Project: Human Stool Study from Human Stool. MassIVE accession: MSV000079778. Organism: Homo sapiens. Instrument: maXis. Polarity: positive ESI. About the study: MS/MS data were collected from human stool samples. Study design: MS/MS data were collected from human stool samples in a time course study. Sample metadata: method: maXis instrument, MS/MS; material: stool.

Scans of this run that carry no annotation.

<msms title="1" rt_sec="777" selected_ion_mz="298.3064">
<mz>102.0900 111.0813 115.9626 116.1044 117.9575 123.1162 141.9960 156.1433 165.0854 214.2133 215.8894 257.2453 280.3051 298.3078</mz>
<intensity>10 7 9 10 6 5 5 5 5 8 6 7 7 100</intensity>
</msms>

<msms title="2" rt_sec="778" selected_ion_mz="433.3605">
<mz>107.0843 123.0813 149.1353 151.0740 152.0740 165.0888 169.0209 177.0892 191.1038 199.0031 205.1229 219.1335 349.1934 400.2816</mz>
<intensity>7 11 6 100 17 21 7 9 12 7 6 5 8 6</intensity>
</msms>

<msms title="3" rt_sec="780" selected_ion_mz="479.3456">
<mz>92.0688 153.0854 181.0935 197.0994 205.1899 227.0406 279.0538 325.2511 326.0314 369.6822 399.2829 459.2871 477.3326 479.3406</mz>
<intensity>14 14 13 13 13 13 12 13 12 14 13 16 14 100</intensity>
</msms>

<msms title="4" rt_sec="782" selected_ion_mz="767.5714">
<mz>149.1322 177.1645 195.1398 221.1535 243.2092 247.1769 311.2194 339.2628 355.2607 356.2648 357.2765 357.3315 358.2807 392.3000</mz>
<intensity>8 6 7 7 7 6 6 12 8 6 100 8 46 6</intensity>
</msms>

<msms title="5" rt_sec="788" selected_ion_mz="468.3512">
<mz>131.0862 159.0227 186.0631 187.0723 218.0765 222.9794 279.0160 305.2865 306.2811 332.1142 366.0715 395.2693 466.5343 468.3521</mz>
<intensity>8 7 29 7 7 6 8 10 11 6 6 6 7 100</intensity>
</msms>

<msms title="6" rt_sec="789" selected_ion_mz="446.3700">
<mz>136.0857 149.0962 150.0957 164.0809 165.0887 166.0890 177.1266 189.0894 191.1028 203.1041 205.1190 206.1149 428.3614 429.3655</mz>
<intensity>8 12 6 30 100 24 10 14 13 7 15 8 48 13</intensity>
</msms>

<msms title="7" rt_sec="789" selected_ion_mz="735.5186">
<mz>299.1228 409.1962 417.3158 469.3370 592.4263 593.4348 594.4385 610.4348 611.4385 703.4867 717.5123 717.6200 718.5202 735.5226</mz>
<intensity>23 21 16 18 82 30 32 100 57 17 76 18 58 86</intensity>
</msms>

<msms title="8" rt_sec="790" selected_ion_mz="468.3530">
<mz>158.9926 165.0871 186.0618 187.0663 204.0689 251.0725 251.9236 278.2330 302.9358 305.2788 328.0370 365.1555 423.1591 468.3503</mz>
<intensity>15 14 14 17 12 12 15 12 12 16 13 13 14 100</intensity>
</msms>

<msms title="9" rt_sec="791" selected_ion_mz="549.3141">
<mz>93.0688 160.1274 251.1101 253.0858 271.1498 282.1189 302.0781 305.1711 313.2082 325.2197 381.1585 460.1238 497.6783 549.3120</mz>
<intensity>11 10 11 11 15 11 11 12 11 11 11 11 11 100</intensity>
</msms>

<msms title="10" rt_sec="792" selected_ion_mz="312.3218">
<mz>97.0962 114.0907 116.1044 120.0890 172.9639 211.9006 255.0667 256.0682 256.2649 271.2906 274.3209 292.3054 310.3086 312.3217</mz>
<intensity>6 6 9 7 6 7 11 11 10 6 7 8 16 100</intensity>
</msms>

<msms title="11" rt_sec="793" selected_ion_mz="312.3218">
<mz>109.0987 116.1064 159.0327 166.8752 174.9933 181.0853 201.1664 215.1232 230.1388 284.3028 295.0784 306.8890 310.3031 312.3213</mz>
<intensity>8 21 8 11 8 8 8 9 15 8 8 8 34 100</intensity>
</msms>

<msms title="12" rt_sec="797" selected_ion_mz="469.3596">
<mz>118.9548 132.9934 175.0039 176.0731 176.9863 184.8882 186.0629 187.0305 199.0113 211.0885 305.2776 337.1732 467.5387 469.3561</mz>
<intensity>21 33 34 21 28 41 35 37 23 21 48 25 32 100</intensity>
</msms>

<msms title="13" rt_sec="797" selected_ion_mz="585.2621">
<mz>105.0685 119.0849 157.0935 225.1093 226.0980 271.1394 286.1293 287.1300 299.1350 300.1382 300.2098 301.1510 479.2372 583.2410</mz>
<intensity>8 7 5 7 6 8 12 6 100 21 6 12 6 6</intensity>
</msms>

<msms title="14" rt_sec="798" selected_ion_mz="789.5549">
<mz>117.0908 357.2724 358.2773 359.2833 397.2648 398.2689 399.2751 415.2773 416.2799 433.2842 485.3176 786.4943 787.5096 789.5567</mz>
<intensity>1 1 1 1 7 2 1 9 2 1 1 1 1 100</intensity>
</msms>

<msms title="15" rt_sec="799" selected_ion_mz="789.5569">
<mz>357.2737 358.2765 359.2758 397.2685 398.2713 415.2805 416.2862 416.3554 433.2844 786.5004 787.0349 787.5413 788.0386 789.5566</mz>
<intensity>2 2 1 6 1 8 2 1 1 1 1 3 1 100</intensity>
</msms>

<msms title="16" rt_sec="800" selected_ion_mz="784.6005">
<mz>117.0934 149.0572 233.1673 273.0683 339.2719 347.8661 355.2552 357.2760 357.3449 358.2770 359.2834 373.2714 374.2623 415.2719</mz>
<intensity>7 7 10 7 8 7 13 100 8 36 13 11 9 8</intensity>
</msms>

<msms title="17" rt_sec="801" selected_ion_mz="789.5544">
<mz>131.0710 371.2432 397.2639 398.2702 413.2589 415.2789 519.3071 786.5200 787.0272 787.4486 787.5417 787.6315 787.8011 789.5585</mz>
<intensity>4 4 5 5 9 9 4 6 5 4 68 6 4 100</intensity>
</msms>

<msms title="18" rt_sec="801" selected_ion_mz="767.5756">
<mz>187.1490 195.1360 221.1549 243.2073 337.2536 339.2618 340.2653 355.2600 356.2613 357.2747 358.2780 359.2861 373.2701 375.2765</mz>
<intensity>4 7 7 4 6 9 4 12 5 100 28 4 10 7</intensity>
</msms>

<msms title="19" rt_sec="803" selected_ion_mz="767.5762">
<mz>149.1298 243.2099 261.1832 266.9670 312.2753 339.2685 356.2623 357.2737 358.2750 359.2725 373.2858 460.5594 679.4438 765.5094</mz>
<intensity>11 17 12 9 11 20 9 100 42 10 14 9 9 13</intensity>
</msms>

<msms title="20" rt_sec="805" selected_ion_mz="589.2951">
<mz>201.0087 288.1398 289.1464 299.1324 301.1536 302.1574 303.1676 329.2514 373.1911 385.2367 501.2415 586.2101 587.4152 587.4621</mz>
<intensity>8 16 11 24 100 24 12 9 10 9 9 10 19 8</intensity>
</msms>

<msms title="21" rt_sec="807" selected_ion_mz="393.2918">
<mz>131.0405 149.0214 155.0149 157.0027 167.0343 170.9922 189.0064 227.0731 238.2603 297.1715 313.1556 349.2030 349.2451 393.2879</mz>
<intensity>13 100 18 12 15 17 12 13 11 15 14 14 13 56</intensity>
</msms>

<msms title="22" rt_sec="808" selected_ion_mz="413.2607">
<mz>171.0021 182.0574 189.0126 213.1697 267.1062 292.1829 294.1126 301.1386 302.1404 411.1605 411.1964 411.3025 411.3499 413.2607</mz>
<intensity>31 11 43 13 11 16 11 100 12 13 13 13 16 86</intensity>
</msms>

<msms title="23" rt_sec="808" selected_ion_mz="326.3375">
<mz>115.9624 165.0952 181.0263 215.8794 230.8612 238.8712 245.1235 257.2610 284.2870 284.3165 285.2840 324.2024 324.3131 326.3353</mz>
<intensity>23 30 26 44 36 31 23 24 52 24 23 22 36 100</intensity>
</msms>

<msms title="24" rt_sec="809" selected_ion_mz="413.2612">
<mz>123.0366 135.9760 171.0022 189.0141 190.0134 199.7984 225.8735 296.1786 301.1372 302.0399 311.1523 339.2004 345.2383 413.2597</mz>
<intensity>7 7 25 38 11 7 7 8 86 7 8 7 8 100</intensity>
</msms>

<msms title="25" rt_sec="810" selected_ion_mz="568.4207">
<mz>105.0672 119.0836 121.1009 131.0846 145.0980 157.0994 159.1133 173.1290 185.1287 195.1133 199.1465 209.1280 211.1473 323.2318</mz>
<intensity>53 68 55 61 100 79 70 70 71 79 76 64 76 60</intensity>
</msms>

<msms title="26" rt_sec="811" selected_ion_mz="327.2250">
<mz>117.9594 141.0215 144.1617 158.9548 163.1522 192.8701 216.8919 220.8690 222.8797 235.8985 263.8780 284.2910 325.2099 327.2233</mz>
<intensity>16 18 14 14 16 14 15 16 17 14 15 32 16 100</intensity>
</msms>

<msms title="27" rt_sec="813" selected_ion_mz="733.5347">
<mz>143.0612 146.0965 186.1298 215.1477 229.0572 245.1503 369.2878 392.2276 398.1707 513.5624 521.3214 688.4198 713.4709 733.5337</mz>
<intensity>13 13 13 13 14 13 15 14 13 15 14 13 23 100</intensity>
</msms>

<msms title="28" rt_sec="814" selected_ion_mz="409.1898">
<mz>128.0497 173.1194 185.0467 189.0018 189.0879 198.9942 201.0394 226.1096 242.0489 263.0705 293.1126 351.1990 365.2386 409.1881</mz>
<intensity>15 16 15 17 21 15 15 15 31 15 17 15 15 100</intensity>
</msms>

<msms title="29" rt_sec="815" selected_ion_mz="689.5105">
<mz>117.0874 155.0842 159.0701 173.1600 249.2173 300.2118 325.2237 487.3206 575.7885 592.8503 663.7368 687.4438 687.7188 689.5103</mz>
<intensity>8 7 7 8 7 6 7 6 6 6 6 16 7 100</intensity>
</msms>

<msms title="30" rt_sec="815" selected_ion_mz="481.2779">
<mz>125.1023 156.9613 167.0189 205.1127 226.1425 241.0915 244.1256 269.1014 275.0390 360.1509 416.1264 461.4366 479.4387 481.2789</mz>
<intensity>9 16 10 9 10 12 9 10 10 9 10 9 9 100</intensity>
</msms>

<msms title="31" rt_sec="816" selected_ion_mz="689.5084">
<mz>117.0932 158.9649 173.0842 227.0582 235.1746 254.0479 256.7226 262.0914 663.4260 664.0851 664.4340 687.4488 687.7690 689.5054</mz>
<intensity>27 17 17 19 15 16 16 15 20 15 15 66 38 100</intensity>
</msms>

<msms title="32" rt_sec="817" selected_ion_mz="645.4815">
<mz>109.1016 244.2058 297.0921 333.1390 345.1785 357.3265 409.1857 446.3106 468.8145 619.7471 641.3489 642.4103 643.4460 645.4805</mz>
<intensity>5 5 6 5 6 5 6 5 6 6 6 5 8 100</intensity>
</msms>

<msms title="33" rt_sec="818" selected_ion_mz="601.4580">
<mz>109.0953 183.1104 187.1422 239.1318 259.1512 287.1684 289.1457 349.1373 393.1996 420.7890 449.1372 585.4667 599.3850 601.4578</mz>
<intensity>3 3 3 3 3 4 3 3 3 4 3 3 4 100</intensity>
</msms>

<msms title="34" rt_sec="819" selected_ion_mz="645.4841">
<mz>157.0978 159.8377 237.1502 240.0918 261.1646 282.2782 343.2457 378.2561 390.2490 473.3138 492.0608 643.4086 643.4785 645.4841</mz>
<intensity>19 13 14 15 13 23 15 16 16 17 13 22 24 100</intensity>
</msms>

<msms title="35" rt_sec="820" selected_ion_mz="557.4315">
<mz>69.9008 214.9433 252.9586 281.8177 288.2070 368.6800 387.1924 390.1667 485.5176 507.3012 529.6589 555.1885 555.3865 557.4304</mz>
<intensity>2 2 2 2 2 2 2 1 1 2 2 2 4 100</intensity>
</msms>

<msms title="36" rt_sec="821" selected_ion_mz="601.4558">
<mz>135.1102 282.1815 328.9293 339.1008 357.2625 367.2615 397.0720 409.1803 447.2771 478.0960 533.1321 553.4027 599.3951 601.4589</mz>
<intensity>9 10 10 9 10 9 9 15 10 9 9 9 11 100</intensity>
</msms>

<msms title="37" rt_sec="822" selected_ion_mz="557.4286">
<mz>101.0730 105.0643 133.0826 137.0559 179.0288 187.0041 226.1665 252.1396 277.1198 321.1714 519.1998 555.3321 555.3912 557.4282</mz>
<intensity>5 5 5 4 5 4 5 5 5 7 5 5 5 100</intensity>
</msms>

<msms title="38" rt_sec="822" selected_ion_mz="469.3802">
<mz>149.9076 169.0235 176.1019 183.0324 186.0594 186.9960 204.9362 282.9508 322.1126 344.2566 379.4450 409.1867 467.3062 469.3791</mz>
<intensity>2 2 2 2 2 2 2 2 2 2 2 2 2 100</intensity>
</msms>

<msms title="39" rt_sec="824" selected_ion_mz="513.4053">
<mz>95.0854 141.0404 162.1104 196.0957 217.1584 256.2658 256.3182 283.2563 325.0480 341.9810 447.2066 471.7797 511.3632 513.4045</mz>
<intensity>3 3 3 3 3 4 3 5 3 3 3 3 3 100</intensity>
</msms>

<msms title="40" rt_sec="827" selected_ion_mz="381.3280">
<mz>98.9873 140.9810 141.0542 151.0703 165.1714 168.0321 192.0027 227.0934 237.1104 318.1568 323.1720 361.1766 379.3123 381.3273</mz>
<intensity>8 11 8 8 8 8 9 8 8 7 8 13 8 100</intensity>
</msms>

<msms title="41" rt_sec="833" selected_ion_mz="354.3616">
<mz>102.0913 144.1328 158.1510 162.0213 177.1553 189.2005 200.1994 284.2829 285.2906 286.2873 312.3112 339.3075 352.3484 354.3607</mz>
<intensity>3 3 7 2 4 3 2 49 10 3 3 2 4 100</intensity>
</msms>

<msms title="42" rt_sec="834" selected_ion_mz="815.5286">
<mz>117.0883 231.0972 264.1273 275.1360 308.1099 350.1501 351.1998 387.1977 409.1850 421.1738 468.1828 483.2478 613.3698 815.5315</mz>
<intensity>37 16 15 19 18 17 19 15 22 14 15 15 15 100</intensity>
</msms>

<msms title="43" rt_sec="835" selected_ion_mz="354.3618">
<mz>102.0889 111.0811 116.1059 122.0661 140.9670 166.0616 168.0835 173.9633 246.1470 256.1257 284.2845 285.2872 313.1668 354.3622</mz>
<intensity>9 5 4 5 5 5 4 5 5 5 41 12 4 100</intensity>
</msms>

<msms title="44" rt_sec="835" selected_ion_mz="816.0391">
<mz>117.0824 175.1226 233.1618 237.1434 247.8245 307.0084 331.0687 383.2185 447.2878 485.7769 545.3318 605.3768 621.3956 816.0405</mz>
<intensity>15 14 16 17 15 17 14 13 25 19 19 14 17 100</intensity>
</msms>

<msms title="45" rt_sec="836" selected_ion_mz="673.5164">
<mz>145.0943 149.1274 199.1433 215.1759 227.1353 245.1456 283.2553 309.2500 310.2534 337.2438 355.2523 356.2542 357.2686 374.2665</mz>
<intensity>8 9 11 11 10 18 8 40 12 36 100 33 8 10</intensity>
</msms>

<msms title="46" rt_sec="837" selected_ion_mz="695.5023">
<mz>130.0912 351.2044 380.7310 429.2554 434.9224 487.1151 679.2397 692.6292 692.7653 693.1091 693.4416 693.5869 693.7731 695.5018</mz>
<intensity>7 8 7 7 8 9 7 8 12 7 10 13 8 100</intensity>
</msms>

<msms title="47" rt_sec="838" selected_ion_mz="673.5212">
<mz>125.0936 215.1727 227.1313 259.1529 283.2546 299.2531 309.2480 310.2405 337.2414 355.2497 356.2601 357.2617 477.2725 673.5119</mz>
<intensity>21 28 19 19 21 19 50 29 28 100 28 40 21 18</intensity>
</msms>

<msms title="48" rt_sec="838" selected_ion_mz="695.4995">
<mz>117.0871 182.8492 259.1317 299.2106 321.2275 385.2080 487.2950 495.8269 692.6187 692.8593 693.0932 693.4875 693.6056 695.5060</mz>
<intensity>19 13 15 14 16 16 13 14 16 13 24 100 17 55</intensity>
</msms>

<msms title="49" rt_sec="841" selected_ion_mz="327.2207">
<mz>135.1177 148.0820 153.0834 165.1147 173.1286 177.0687 212.1637 217.9380 221.0685 222.8709 228.0322 233.8621 325.2025 327.2197</mz>
<intensity>10 11 11 11 12 10 11 13 11 11 10 13 18 100</intensity>
</msms>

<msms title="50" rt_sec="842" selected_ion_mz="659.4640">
<mz>149.1300 191.0788 229.1893 236.9515 261.1856 333.2266 349.2238 350.2361 357.2682 358.2729 400.7990 657.3513 657.4560 659.4703</mz>
<intensity>20 12 14 12 25 12 100 20 40 34 14 21 15 29</intensity>
</msms>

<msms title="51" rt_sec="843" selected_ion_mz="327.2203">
<mz>115.9614 124.0822 151.0736 157.9668 184.8766 192.8692 208.1930 210.8761 215.8836 233.8942 243.8790 256.2651 270.1519 327.2186</mz>
<intensity>11 11 10 11 13 10 11 13 11 12 18 12 12 100</intensity>
</msms>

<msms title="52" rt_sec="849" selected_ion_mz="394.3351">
<mz>134.0924 135.0957 322.2418 323.2494 324.2519 394.3350</mz>
<intensity>19 2 2 3 1 100</intensity>
</msms>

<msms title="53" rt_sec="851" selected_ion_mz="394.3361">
<mz>106.0611 119.0720 134.0923 135.0975 149.0231 322.2429 323.2493 324.2532 392.4420 394.3354</mz>
<intensity>1 1 22 1 1 4 5 2 1 100</intensity>
</msms>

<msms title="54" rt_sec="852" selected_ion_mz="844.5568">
<mz>108.0824 117.0903 172.1021 175.1291 215.1356 233.1704 244.1620 415.0094 455.1836 621.8681 650.8790 741.7715 746.0002 844.5550</mz>
<intensity>13 21 11 11 13 13 13 11 10 12 13 14 10 100</intensity>
</msms>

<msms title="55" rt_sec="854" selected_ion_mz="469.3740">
<mz>154.9954 184.8853 191.8903 201.0168 206.1101 213.0448 272.9917 299.0995 310.0753 316.2803 339.1906 341.2598 429.1762 469.3742</mz>
<intensity>10 14 10 15 10 13 11 11 12 11 10 11 11 100</intensity>
</msms>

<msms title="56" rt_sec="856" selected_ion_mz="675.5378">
<mz>193.1166 201.1565 203.1734 243.2075 247.1648 247.2371 261.1790 265.2437 283.2514 311.2591 321.2470 339.2598 357.2691 358.2696</mz>
<intensity>13 15 10 12 15 9 14 22 19 10 12 28 100 41</intensity>
</msms>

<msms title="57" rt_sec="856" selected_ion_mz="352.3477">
<mz>117.0665 121.0650 135.1131 137.0632 158.1440 160.1126 163.1016 203.1670 228.1163 229.7584 284.2873 343.3375 350.1776 352.3468</mz>
<intensity>10 9 9 9 9 9 11 9 8 9 14 10 10 100</intensity>
</msms>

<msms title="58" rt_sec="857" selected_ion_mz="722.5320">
<mz>167.8932 197.1180 335.1833 351.2044 369.1938 441.7554 528.3481 561.4974 678.1673 697.7595 719.5183 720.0075 720.0981 722.5308</mz>
<intensity>12 10 10 11 10 11 10 11 10 11 10 14 10 100</intensity>
</msms>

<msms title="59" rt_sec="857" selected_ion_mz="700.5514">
<mz>252.2586 264.2602 265.2633 282.2657 327.2187 445.0662 483.2618 506.3316 520.4940 697.4071 697.4407 697.7836 698.1329 698.4651</mz>
<intensity>25 100 12 18 8 9 9 9 16 16 9 12 20 10</intensity>
</msms>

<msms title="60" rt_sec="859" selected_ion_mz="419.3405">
<mz>99.0473 125.0523 146.9739 153.0503 154.0536 171.1334 221.0458 237.1348 321.1335 322.1396 366.2270 371.2900 401.1884 419.3441</mz>
<intensity>10 19 27 100 12 8 9 8 28 11 9 8 7 10</intensity>
</msms>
